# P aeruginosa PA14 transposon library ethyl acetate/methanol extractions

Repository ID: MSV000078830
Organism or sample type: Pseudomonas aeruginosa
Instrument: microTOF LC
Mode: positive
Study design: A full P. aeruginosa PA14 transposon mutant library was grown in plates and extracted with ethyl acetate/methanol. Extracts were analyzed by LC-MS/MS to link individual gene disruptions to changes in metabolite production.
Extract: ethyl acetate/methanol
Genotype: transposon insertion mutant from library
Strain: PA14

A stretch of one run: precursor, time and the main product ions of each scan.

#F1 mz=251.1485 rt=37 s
[82.0495,7]; [95.0422,6]; [97.0804,6]; [110.0736,25]; [111.0791,5]; [122.0665,5]; [125.0680,10]; [163.0647,8]; [166.0656,11]; [167.1162,30]; [172.9951,5]; [178.1364,13]; [190.1291,6]; [194.1210,13]; [195.1105,100]; [206.1185,5]; [216.9410,17]; [251.1469,11]

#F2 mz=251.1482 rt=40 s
[80.0469,7]; [82.0611,9]; [84.0418,10]; [107.0522,8]; [110.0733,24]; [111.0554,12]; [125.0732,39]; [139.0866,8]; [154.0681,9]; [166.0575,13]; [167.1181,24]; [178.1342,8]; [195.1116,100]; [198.9257,14]; [216.9365,10]; [230.0664,7]; [234.9502,9]; [251.1509,13]

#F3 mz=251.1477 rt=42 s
[70.0633,8]; [82.0495,9]; [110.0669,42]; [111.0792,7]; [125.0712,17]; [167.1182,34]; [178.1317,21]; [179.1267,9]; [190.1249,7]; [193.0934,10]; [194.1271,14]; [195.1112,100]; [216.9401,8]; [223.1673,8]; [233.1510,8]; [234.1254,10]; [234.9426,18]; [235.0137,8]

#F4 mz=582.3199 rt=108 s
[84.0796,17]; [129.0996,90]; [130.1033,13]; [195.0830,11]; [215.1392,100]; [216.1434,32]; [227.1646,10]; [240.1337,56]; [254.1488,15]; [333.1418,12]; [343.2452,33]; [351.1689,32]; [368.1904,27]; [404.1614,11]; [441.1862,10]; [465.2368,17]; [565.3072,11]; [582.3182,36]

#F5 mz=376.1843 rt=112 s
[70.0635,20]; [102.0538,12]; [125.0684,39]; [132.1056,13]; [153.1080,25]; [155.0773,12]; [163.0895,19]; [166.0708,12]; [181.0921,39]; [200.0764,10]; [217.0935,17]; [229.1543,54]; [239.1385,56]; [240.1415,18]; [294.1840,23]; [312.1906,100]; [313.1843,17]; [314.1879,10]

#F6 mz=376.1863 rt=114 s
[70.0634,12]; [153.1002,57]; [163.0791,14]; [181.0944,14]; [199.1864,12]; [200.0800,23]; [217.1015,14]; [219.0917,12]; [229.1516,84]; [230.1575,14]; [239.1381,85]; [240.1393,17]; [241.1508,11]; [267.1618,21]; [294.1840,21]; [312.1920,100]; [313.2000,12]; [358.1678,17]

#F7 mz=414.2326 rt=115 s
[70.0642,15]; [86.0900,6]; [115.0834,5]; [130.0441,12]; [143.1168,13]; [147.0753,22]; [148.0750,7]; [212.1098,5]; [213.1258,25]; [214.1291,6]; [226.1195,6]; [227.1027,15]; [228.1079,8]; [244.1286,100]; [245.1303,18]; [260.1086,5]; [298.1142,6]; [355.0566,5]

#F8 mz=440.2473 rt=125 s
[86.0983,13]; [167.0826,13]; [171.0734,12]; [183.1479,26]; [184.1109,28]; [195.0745,23]; [196.0594,44]; [197.1230,12]; [211.1435,22]; [212.1044,100]; [213.0912,43]; [229.1526,26]; [230.1156,20]; [244.1271,14]; [310.1349,12]; [325.1858,11]; [327.1721,49]; [343.1905,11]

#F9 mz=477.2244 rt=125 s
[150.0573,13]; [151.0616,48]; [168.0669,10]; [173.0458,8]; [187.1052,13]; [214.0492,38]; [221.1063,11]; [229.1550,100]; [230.1587,11]; [231.0807,8]; [237.1169,9]; [249.0920,18]; [277.1249,8]; [298.1324,8]; [319.0732,9]; [376.2001,8]; [378.1278,14]; [467.2253,9]

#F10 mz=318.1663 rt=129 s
[70.0633,13]; [84.0826,10]; [120.0807,9]; [125.0718,12]; [129.1033,12]; [130.0690,11]; [147.1169,18]; [153.0983,17]; [173.1208,15]; [181.1004,15]; [182.0978,11]; [209.1259,8]; [227.1188,20]; [244.1681,13]; [255.1130,19]; [258.0973,8]; [300.1743,100]; [301.1685,12]

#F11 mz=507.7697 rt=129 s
[155.0902,26]; [166.0573,13]; [180.1034,13]; [181.0956,18]; [191.0800,18]; [208.1048,18]; [209.0940,22]; [213.1231,14]; [217.1199,100]; [218.1232,14]; [246.1171,20]; [263.1267,18]; [266.1237,40]; [314.1744,55]; [346.1538,34]; [363.1811,13]; [474.2043,35]; [491.2308,18]

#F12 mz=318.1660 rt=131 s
[70.0633,24]; [84.0795,15]; [120.0825,40]; [125.0727,10]; [135.0938,9]; [147.1112,19]; [153.1016,30]; [181.0993,14]; [203.1187,9]; [209.1125,13]; [217.1326,24]; [226.1547,9]; [227.1195,77]; [228.1173,28]; [244.1611,43]; [255.1111,21]; [300.1681,100]; [301.1676,28]

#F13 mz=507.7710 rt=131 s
[110.0732,27]; [155.0915,12]; [180.1103,13]; [181.0963,24]; [191.0773,23]; [217.1175,100]; [218.1208,22]; [226.1192,18]; [246.1252,13]; [249.0956,12]; [266.1262,23]; [314.1718,57]; [328.1839,26]; [345.1654,21]; [346.1591,22]; [363.1755,40]; [474.2105,36]; [491.2284,13]

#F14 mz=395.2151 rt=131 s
[70.0652,13]; [84.0431,17]; [98.0625,15]; [110.0708,44]; [120.0816,21]; [130.0521,19]; [155.0926,57]; [195.1119,19]; [200.1049,13]; [208.1033,21]; [217.1146,23]; [244.0496,13]; [244.1561,13]; [249.0945,42]; [266.1237,100]; [267.1250,31]; [322.1653,16]; [328.1457,18]

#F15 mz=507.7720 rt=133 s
[70.0628,12]; [110.0707,13]; [155.0927,21]; [191.0832,21]; [208.1075,18]; [217.1177,100]; [226.1206,16]; [237.1172,19]; [266.1258,43]; [272.1415,14]; [314.1739,54]; [315.1751,12]; [345.1646,22]; [346.1545,25]; [363.1751,43]; [473.2201,19]; [474.2135,29]; [491.2351,17]

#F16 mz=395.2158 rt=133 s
[70.0665,7]; [110.0707,29]; [116.0718,9]; [155.0923,29]; [193.1340,8]; [217.1223,15]; [221.1098,12]; [248.1162,9]; [249.1000,23]; [256.1355,6]; [266.1246,100]; [267.1272,7]; [289.0173,6]; [310.1752,6]; [322.1684,9]; [328.1395,7]; [339.1933,8]; [363.1787,10]

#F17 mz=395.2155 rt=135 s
[110.0698,62]; [141.0652,12]; [155.0904,90]; [169.0460,12]; [176.0922,12]; [183.1439,17]; [211.1459,27]; [217.1155,78]; [227.1024,17]; [229.1535,33]; [245.1191,16]; [249.0964,70]; [266.1242,100]; [267.1260,29]; [286.1639,15]; [296.1591,14]; [322.1851,16]; [329.1369,12]

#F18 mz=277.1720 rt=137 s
[70.0638,70]; [84.0415,35]; [86.0961,31]; [98.0595,12]; [130.0455,34]; [147.0743,14]; [151.1224,13]; [167.1490,17]; [169.1324,58]; [170.1384,12]; [183.1472,100]; [197.1260,13]; [211.1422,77]; [212.1464,22]; [227.1023,31]; [228.1082,11]; [244.1272,41]; [264.2073,11]

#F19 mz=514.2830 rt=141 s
[70.0634,19]; [155.0826,13]; [159.0746,26]; [169.1360,9]; [187.0718,39]; [197.1269,32]; [215.1388,12]; [229.1572,63]; [243.1339,26]; [261.1449,10]; [284.1275,46]; [285.1298,20]; [369.2101,14]; [383.1920,17]; [415.2220,100]; [416.2144,32]; [484.3115,9]; [514.2853,13]

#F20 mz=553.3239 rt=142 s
[70.0630,13]; [72.0838,5]; [147.0739,14]; [183.1478,25]; [197.1295,7]; [198.1321,5]; [211.1432,19]; [212.0998,8]; [213.0903,26]; [227.1018,6]; [229.1495,14]; [230.1127,100]; [231.1123,15]; [244.1298,90]; [245.1238,14]; [309.1454,8]; [310.2089,4]; [343.1930,8]

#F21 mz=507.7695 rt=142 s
[155.0916,18]; [192.0813,22]; [208.1032,23]; [215.1276,14]; [217.1192,100]; [218.1218,20]; [227.0792,13]; [235.1159,21]; [295.1457,15]; [314.1691,89]; [328.1846,32]; [334.1861,16]; [339.2167,21]; [363.1814,23]; [392.1706,23]; [473.2303,16]; [474.2155,29]; [475.2170,14]

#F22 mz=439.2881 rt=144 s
[84.0476,9]; [86.0952,9]; [96.0907,8]; [116.0697,14]; [132.0955,9]; [183.1502,100]; [186.1210,8]; [196.0592,8]; [200.1412,14]; [211.1392,32]; [212.1560,15]; [213.1221,33]; [218.0834,8]; [229.1541,52]; [231.0924,9]; [245.1266,10]; [326.2111,45]; [328.0040,9]

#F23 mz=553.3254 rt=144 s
[147.0782,12]; [169.1227,12]; [183.1456,16]; [184.1449,9]; [211.1434,25]; [212.1067,33]; [229.1535,100]; [230.1192,19]; [244.1335,69]; [245.1158,33]; [283.1445,10]; [309.1547,10]; [310.2015,9]; [326.1976,12]; [343.2054,19]; [423.2292,14]; [440.2443,12]; [480.1539,11]

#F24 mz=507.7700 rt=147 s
[110.0686,13]; [155.0916,28]; [159.0859,12]; [181.0947,28]; [208.1067,14]; [209.0912,14]; [217.1178,100]; [246.1221,11]; [248.1100,13]; [263.1327,20]; [266.1273,34]; [314.1727,57]; [328.1705,24]; [346.1479,23]; [363.1790,23]; [392.1630,14]; [474.2038,31]; [491.2299,16]

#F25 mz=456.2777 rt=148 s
[98.0565,12]; [132.0958,12]; [155.1174,11]; [169.1290,37]; [197.1297,16]; [198.1265,20]; [215.1260,14]; [226.1226,28]; [242.1502,36]; [243.1375,46]; [244.1321,24]; [260.1572,20]; [263.1422,23]; [340.2010,13]; [341.2027,12]; [357.2110,100]; [358.2112,23]; [360.1938,22]

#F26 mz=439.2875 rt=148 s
[70.0625,35]; [86.0962,20]; [130.0452,9]; [183.1479,77]; [184.1508,10]; [199.1778,10]; [211.1437,100]; [212.1450,21]; [213.1198,21]; [229.1544,84]; [230.1545,11]; [250.0918,10]; [306.1808,9]; [315.6780,10]; [324.2466,10]; [326.2111,82]; [327.2066,20]; [351.2482,11]

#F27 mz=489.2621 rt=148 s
[70.0703,17]; [136.0735,20]; [166.0825,11]; [183.1430,29]; [184.1479,9]; [185.1593,14]; [187.1075,16]; [199.1407,9]; [211.1428,100]; [233.1288,55]; [244.1266,16]; [245.1242,28]; [261.1227,64]; [263.1433,18]; [279.1357,40]; [374.2017,9]; [376.1880,13]; [489.2663,10]

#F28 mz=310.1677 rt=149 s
[70.0631,53]; [84.0807,12]; [104.0531,15]; [120.0798,62]; [124.0678,9]; [129.1013,21]; [130.0858,18]; [147.1120,71]; [148.1141,16]; [152.0732,9]; [209.1260,27]; [210.0728,9]; [217.1390,22]; [218.1375,14]; [226.1526,38]; [227.1490,15]; [244.1654,100]; [300.1728,19]

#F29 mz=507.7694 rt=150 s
[110.0740,43]; [155.0863,20]; [183.1493,25]; [191.0807,18]; [208.1050,17]; [217.1170,100]; [235.1177,21]; [266.1241,67]; [314.1703,46]; [318.1612,21]; [327.1520,29]; [328.1653,27]; [345.1689,30]; [346.1505,31]; [363.1765,46]; [473.2224,26]; [474.2105,49]; [491.2385,36]

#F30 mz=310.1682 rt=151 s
[70.0651,43]; [84.0801,24]; [98.0564,10]; [104.0504,30]; [120.0793,32]; [129.0989,16]; [130.0858,24]; [147.1121,79]; [153.0967,14]; [181.0859,9]; [199.1507,15]; [217.1313,88]; [218.1358,14]; [226.1538,33]; [227.1456,13]; [244.1645,100]; [245.1587,22]; [300.1711,21]

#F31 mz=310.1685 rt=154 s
[70.0655,27]; [84.0791,26]; [103.0543,5]; [104.0532,21]; [115.0865,6]; [120.0810,42]; [121.0795,5]; [125.0709,8]; [129.1013,15]; [130.0854,22]; [147.1126,53]; [209.1284,14]; [217.1329,55]; [218.1377,10]; [226.1536,22]; [244.1658,100]; [245.1594,19]; [300.1689,15]

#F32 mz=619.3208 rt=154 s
[104.0528,34]; [120.0794,14]; [147.1129,14]; [177.0431,11]; [183.1476,9]; [201.1058,15]; [217.1333,58]; [226.1545,14]; [229.0968,23]; [244.1646,100]; [245.1514,13]; [259.0766,15]; [263.1393,22]; [376.1721,34]; [391.2376,17]; [470.2580,10]; [488.2927,12]; [619.3210,30]

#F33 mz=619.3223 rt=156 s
[120.0839,13]; [129.1021,12]; [147.1154,9]; [167.0779,11]; [201.1074,24]; [217.1328,26]; [218.1408,8]; [226.1540,28]; [229.1008,11]; [244.1652,100]; [245.1620,29]; [263.1417,15]; [328.1549,13]; [358.1578,13]; [376.1682,40]; [391.2389,18]; [488.2834,10]; [489.2894,12]

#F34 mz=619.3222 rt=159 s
[101.0941,11]; [104.0553,16]; [147.1122,19]; [217.1313,24]; [226.1595,15]; [229.1075,31]; [244.1662,100]; [245.1692,23]; [246.1413,17]; [260.0892,11]; [261.1182,12]; [282.1651,11]; [291.1462,12]; [337.2120,16]; [376.1736,37]; [391.2312,11]; [485.4781,13]; [488.2911,12]

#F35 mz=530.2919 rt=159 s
[70.0637,19]; [86.0879,9]; [127.0860,14]; [155.0802,56]; [171.0773,8]; [201.1171,11]; [217.1293,24]; [229.1557,100]; [230.1503,25]; [286.1801,32]; [302.1482,12]; [323.6676,8]; [344.0469,9]; [383.2225,19]; [384.2318,8]; [399.6772,10]; [401.6676,9]; [461.2661,8]

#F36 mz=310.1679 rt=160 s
[70.0658,28]; [104.0507,20]; [108.0770,8]; [120.0816,37]; [124.0822,7]; [125.0568,8]; [129.0990,12]; [130.0879,17]; [147.1141,80]; [148.1220,10]; [217.1358,44]; [226.1598,15]; [227.1445,18]; [228.1085,10]; [244.1651,100]; [245.1622,8]; [264.1754,7]; [300.1630,12]

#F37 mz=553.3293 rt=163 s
[70.0666,6]; [86.0980,6]; [110.0940,7]; [183.1504,22]; [200.1357,6]; [204.1378,5]; [211.1310,8]; [212.1008,5]; [213.1224,9]; [229.1529,74]; [292.1180,5]; [326.2055,100]; [327.2020,12]; [337.1758,6]; [423.2048,6]; [439.1977,7]; [440.2033,7]; [457.6848,6]

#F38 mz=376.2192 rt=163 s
[70.0635,24]; [72.0784,12]; [86.0935,11]; [120.0793,49]; [167.0860,15]; [183.1356,15]; [202.0758,11]; [204.0832,14]; [217.1283,24]; [218.1330,13]; [226.1581,13]; [229.1559,100]; [244.1652,13]; [245.1642,12]; [246.1158,12]; [250.1118,16]; [289.0066,12]; [328.6510,13]

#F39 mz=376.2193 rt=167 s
[70.0668,15]; [120.0793,20]; [127.0964,11]; [167.0778,9]; [169.1274,10]; [170.0557,11]; [180.1054,9]; [183.1449,11]; [225.0476,11]; [229.1537,100]; [230.1604,11]; [235.1217,8]; [263.1424,21]; [265.1755,8]; [275.0068,9]; [282.1346,8]; [309.1435,9]; [314.1215,10]

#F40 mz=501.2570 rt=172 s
[70.0621,14]; [120.0819,16]; [136.0745,28]; [155.0816,24]; [183.1447,12]; [213.0816,29]; [217.1331,19]; [224.1385,13]; [229.1055,22]; [230.1145,100]; [233.1219,19]; [240.1708,18]; [245.1323,19]; [252.1339,16]; [261.1188,21]; [301.1915,12]; [302.1509,11]; [337.2239,34]

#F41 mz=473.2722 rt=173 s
[105.1091,8]; [120.0805,11]; [182.0578,11]; [213.0860,9]; [215.1379,13]; [216.1301,8]; [217.1315,45]; [218.1370,12]; [229.1537,100]; [230.1506,20]; [231.1568,9]; [245.1282,17]; [263.1353,7]; [282.1024,7]; [286.1206,10]; [300.0879,8]; [365.1569,10]; [439.1935,9]

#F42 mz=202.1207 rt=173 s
[129.0657,4]; [130.0669,8]; [132.0737,3]; [147.0769,4]; [158.0543,3]; [159.0684,100]; [159.9665,3]; [160.0704,10]; [161.0660,4]; [168.0844,3]; [172.0745,4]; [175.0674,8]; [200.1036,4]

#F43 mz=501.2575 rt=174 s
[70.0625,12]; [120.0805,17]; [136.0730,25]; [155.0811,34]; [183.1500,50]; [213.0845,31]; [217.1360,24]; [230.1130,100]; [231.1120,13]; [233.1280,20]; [245.1294,25]; [252.1311,13]; [261.1222,28]; [262.1257,8]; [269.1626,9]; [337.2200,34]; [365.2132,10]; [476.2529,11]

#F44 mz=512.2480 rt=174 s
[120.0783,25]; [136.0752,96]; [155.0770,37]; [217.1361,100]; [229.1590,16]; [230.1222,18]; [233.1295,44]; [245.1246,20]; [261.1201,35]; [283.1313,22]; [308.6644,36]; [337.2229,19]; [359.2090,21]; [386.7132,16]; [389.1946,20]; [394.2029,16]; [484.2602,16]; [502.2586,43]

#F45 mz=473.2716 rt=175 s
[70.0654,7]; [179.0845,6]; [183.1562,7]; [198.0729,6]; [217.1358,19]; [229.1538,100]; [230.1618,7]; [245.1295,12]; [247.0447,14]; [263.1401,7]; [285.1297,7]; [306.1250,6]; [335.1193,6]; [340.0498,6]; [354.0852,6]; [376.2355,7]; [383.7438,7]; [423.7037,8]

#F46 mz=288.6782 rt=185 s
[70.0641,8]; [110.0714,100]; [111.0725,12]; [116.0699,22]; [117.0695,8]; [138.0661,7]; [146.0653,7]; [148.0906,9]; [178.1329,63]; [183.0640,7]; [205.1407,8]; [211.1483,9]; [223.1525,55]; [224.1589,8]; [234.1255,11]; [251.1501,28]; [270.1834,9]; [286.1634,8]

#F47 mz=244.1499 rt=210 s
[159.0689,100]; [160.0673,50]; [161.0855,21]; [168.0767,19]; [172.0770,41]; [174.0455,21]; [175.0561,41]; [176.0692,20]; [177.0775,24]; [184.0691,31]; [186.0626,33]; [197.0967,32]; [198.0823,20]; [210.0895,21]; [212.1108,42]; [213.1145,24]; [216.1026,30]; [242.1540,46]

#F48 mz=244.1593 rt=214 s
[92.0603,15]; [130.0742,11]; [159.0666,100]; [161.0689,14]; [167.0696,15]; [172.0758,39]; [173.0816,14]; [174.0566,25]; [184.0764,48]; [185.0849,25]; [186.0474,19]; [187.0964,12]; [198.0907,13]; [199.0928,21]; [212.1083,40]; [216.1020,13]; [218.7996,19]; [242.1558,42]

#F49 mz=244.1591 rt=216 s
[146.0624,28]; [148.0364,21]; [158.0575,14]; [159.0641,100]; [160.0700,34]; [167.0595,12]; [169.0857,13]; [170.0569,12]; [172.0774,42]; [174.0505,35]; [175.0639,31]; [176.0689,13]; [184.0774,56]; [185.0778,22]; [188.0653,18]; [198.1175,13]; [212.1100,23]; [242.1518,14]

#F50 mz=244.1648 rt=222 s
[118.0648,6]; [146.0605,7]; [147.0918,7]; [148.0752,6]; [158.0607,5]; [159.0680,100]; [160.0732,11]; [162.0653,7]; [169.0775,6]; [172.0754,30]; [173.0823,17]; [175.0611,24]; [184.0745,5]; [185.0812,12]; [186.0598,12]; [189.0719,5]; [200.0692,6]; [242.1487,18]

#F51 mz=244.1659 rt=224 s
[130.0566,4]; [159.0662,56]; [160.0693,8]; [162.0527,8]; [168.0762,5]; [172.0754,30]; [173.0824,5]; [175.0577,13]; [176.0607,7]; [182.0738,4]; [184.0750,16]; [185.0833,6]; [186.0838,10]; [187.1019,4]; [200.0964,3]; [214.1201,3]; [242.1479,7]; [244.1692,100]

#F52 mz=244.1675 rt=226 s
[130.0625,4]; [136.1183,3]; [146.0600,4]; [158.0559,4]; [159.0672,53]; [160.0735,12]; [162.0550,7]; [168.0761,3]; [172.0731,19]; [173.0774,5]; [175.0621,5]; [176.0657,3]; [184.0757,6]; [185.0806,10]; [186.0888,6]; [204.0922,5]; [242.1466,11]; [244.1684,100]

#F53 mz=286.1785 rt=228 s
[146.0576,25]; [158.0574,20]; [159.0672,73]; [172.0793,26]; [174.0482,24]; [175.0630,69]; [184.0744,100]; [185.0827,15]; [186.0739,14]; [198.0908,64]; [199.0931,16]; [202.0876,19]; [240.1471,15]; [268.1680,15]; [270.1824,54]; [271.1978,14]; [284.1889,20]; [286.1761,100]

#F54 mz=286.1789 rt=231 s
[154.9792,10]; [159.0672,86]; [171.0556,10]; [172.0723,15]; [173.0790,10]; [175.0621,28]; [176.0660,13]; [182.0906,10]; [184.0740,75]; [185.0865,15]; [186.0673,13]; [187.0611,10]; [198.0915,49]; [199.0992,26]; [226.1193,16]; [270.1826,54]; [284.1933,10]; [286.1780,100]

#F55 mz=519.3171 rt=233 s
[82.0610,3]; [144.0386,3]; [159.0687,3]; [186.0514,4]; [198.0994,4]; [215.0909,3]; [241.1014,4]; [255.1365,4]; [258.1488,10]; [259.1570,3]; [260.1640,100]; [261.1683,12]; [303.1428,2]; [337.0818,3]; [409.1610,3]; [459.2265,4]

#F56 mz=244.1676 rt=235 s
[130.0645,3]; [132.0810,2]; [146.0636,4]; [159.0668,45]; [160.0680,4]; [168.0835,6]; [172.0720,12]; [173.0783,4]; [174.0810,2]; [175.0651,4]; [184.0722,15]; [185.0815,7]; [186.0918,4]; [187.0685,2]; [188.0741,2]; [198.0947,3]; [242.1567,8]; [244.1700,100]

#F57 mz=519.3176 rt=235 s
[127.1035,3]; [159.0769,4]; [162.0532,4]; [185.1572,3]; [230.1150,4]; [258.1438,11]; [259.1435,8]; [260.1652,100]; [261.1650,23]; [262.1793,5]; [272.1661,2]; [272.9282,3]; [300.2093,3]; [308.0236,4]; [341.2377,3]; [368.8691,4]; [445.8441,3]; [451.9212,6]

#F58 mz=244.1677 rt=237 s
[128.0537,2]; [130.0644,5]; [145.0491,3]; [147.0683,4]; [158.0574,6]; [159.0669,55]; [160.0647,5]; [168.0807,4]; [172.0742,25]; [173.0817,4]; [174.0842,4]; [175.0601,6]; [184.0740,30]; [185.0794,18]; [186.0532,9]; [204.0648,3]; [242.1540,9]; [244.1694,100]

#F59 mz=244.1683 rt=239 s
[158.0558,3]; [159.0671,51]; [160.0695,7]; [168.0801,2]; [172.0733,19]; [173.0799,4]; [174.0611,1]; [184.0755,17]; [185.0796,14]; [186.0853,2]; [188.0736,1]; [198.0912,1]; [200.0724,2]; [242.1518,11]; [244.1690,100]

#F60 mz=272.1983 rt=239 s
[145.0499,2]; [158.0558,4]; [159.0669,53]; [160.0722,7]; [168.0816,3]; [172.0758,27]; [173.0758,4]; [175.0664,7]; [184.0725,32]; [185.0800,17]; [186.0846,5]; [187.0958,5]; [188.0667,4]; [198.0911,7]; [200.1066,3]; [202.0842,2]; [270.1851,45]; [272.1996,100]

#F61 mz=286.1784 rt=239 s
[145.0521,12]; [156.0760,17]; [158.0603,10]; [159.0656,27]; [160.0736,15]; [162.0548,30]; [172.0746,14]; [174.0556,18]; [175.0620,28]; [176.0662,10]; [183.0668,10]; [184.0770,30]; [186.0646,15]; [191.0310,11]; [198.0933,40]; [200.0645,11]; [284.2049,11]; [286.1768,100]

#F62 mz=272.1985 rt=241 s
[144.0385,3]; [145.0501,6]; [158.0623,3]; [159.0685,54]; [168.0812,6]; [172.0746,35]; [173.0867,3]; [174.0738,2]; [174.1624,2]; [175.0623,14]; [184.0736,44]; [185.0841,20]; [186.0902,7]; [187.0933,3]; [198.0912,3]; [199.0958,2]; [270.1852,50]; [272.1989,100]

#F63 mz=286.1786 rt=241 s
[120.0468,7]; [158.0602,12]; [159.0680,29]; [160.0690,24]; [162.0562,31]; [172.0773,35]; [175.0632,29]; [176.0697,13]; [180.0834,8]; [183.0652,15]; [184.0720,29]; [185.0822,14]; [198.0927,48]; [199.0963,11]; [201.0750,18]; [240.1398,11]; [284.2021,17]; [286.1790,100]

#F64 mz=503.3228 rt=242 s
[153.1300,7]; [171.1306,6]; [195.9877,4]; [244.1714,100]; [245.1726,22]; [246.1853,6]; [260.1636,23]; [261.1680,5]; [268.1679,6]; [283.2485,4]; [409.1479,5]

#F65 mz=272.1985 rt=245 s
[140.9571,2]; [147.0661,3]; [158.0545,4]; [159.0665,37]; [160.0707,4]; [162.0528,6]; [168.0778,4]; [172.0752,31]; [173.0854,4]; [175.0616,4]; [184.0749,38]; [185.0824,17]; [186.0914,5]; [198.0878,3]; [199.0875,2]; [257.1721,2]; [270.1845,62]; [272.2019,100]

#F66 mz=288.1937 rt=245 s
[146.0602,4]; [158.0607,9]; [159.0657,32]; [162.0523,5]; [172.0737,12]; [174.0616,5]; [175.0607,19]; [176.0707,4]; [184.0757,16]; [185.0844,5]; [186.0793,9]; [198.0896,18]; [199.0966,4]; [210.0910,3]; [214.1198,3]; [226.1168,4]; [286.1792,30]; [288.1936,100]

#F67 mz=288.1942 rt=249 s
[130.0667,4]; [158.0567,20]; [159.0662,24]; [160.0719,7]; [161.0766,4]; [162.0530,12]; [172.0748,8]; [175.0641,12]; [176.0681,4]; [184.0772,20]; [185.0808,13]; [188.0679,5]; [189.0790,13]; [198.0898,14]; [199.0976,6]; [202.0901,5]; [286.1818,34]; [288.1942,100]

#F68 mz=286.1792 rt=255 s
[147.0655,12]; [158.0588,19]; [159.0670,50]; [160.0710,12]; [162.0558,16]; [172.0756,20]; [174.0560,8]; [175.0616,45]; [183.0718,15]; [184.0760,55]; [185.0811,13]; [186.0629,13]; [188.0699,17]; [198.0905,64]; [199.0918,10]; [200.0771,9]; [212.1060,9]; [286.1797,100]

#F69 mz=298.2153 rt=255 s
[159.0670,100]; [160.0699,32]; [162.0573,13]; [172.0779,53]; [173.0773,17]; [174.0534,12]; [175.0605,24]; [185.0826,13]; [186.0911,13]; [198.0997,13]; [211.2384,11]; [212.0957,10]; [216.0885,7]; [226.1198,19]; [274.9327,10]; [276.0648,14]; [296.2027,22]

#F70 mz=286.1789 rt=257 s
[144.0487,9]; [147.0669,12]; [158.0602,18]; [159.0681,46]; [160.0712,14]; [162.0545,18]; [172.0772,19]; [174.0536,12]; [175.0612,28]; [183.0663,15]; [184.0741,42]; [186.0787,12]; [188.0717,8]; [198.0918,49]; [199.0946,11]; [212.1068,11]; [226.1278,10]; [286.1817,100]

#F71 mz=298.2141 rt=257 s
[130.0671,10]; [142.0569,9]; [146.0579,16]; [159.0674,30]; [160.0836,7]; [172.0721,20]; [173.0795,15]; [174.0620,8]; [177.0772,7]; [184.0712,7]; [187.0966,11]; [197.0784,7]; [205.0955,8]; [210.0914,6]; [225.8805,8]; [255.9624,7]; [296.1986,9]; [298.2158,100]

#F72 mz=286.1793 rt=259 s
[146.0583,11]; [158.0573,16]; [159.0677,59]; [160.0732,8]; [162.0543,14]; [172.0751,26]; [175.0608,29]; [176.0716,8]; [183.0705,15]; [184.0746,46]; [185.0809,14]; [186.0607,14]; [188.0728,13]; [198.0909,58]; [199.0946,10]; [212.1104,9]; [284.1967,8]; [286.1811,100]

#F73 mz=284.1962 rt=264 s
[158.0583,37]; [159.0672,68]; [160.0731,14]; [162.0556,17]; [172.0752,48]; [174.0557,20]; [175.0638,46]; [183.0672,30]; [184.0740,87]; [185.0811,32]; [186.0588,23]; [188.0717,11]; [198.0911,100]; [199.0919,10]; [212.1057,20]; [226.1215,20]; [240.1374,14]; [284.1996,21]

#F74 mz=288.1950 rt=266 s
[146.0589,5]; [158.0578,8]; [159.0682,38]; [160.0717,5]; [162.0539,7]; [172.0748,17]; [175.0621,17]; [176.0694,4]; [183.0675,6]; [184.0744,14]; [185.0811,3]; [186.0803,6]; [188.0692,4]; [198.0907,18]; [199.0993,5]; [226.1236,3]; [286.1789,34]; [288.1963,100]
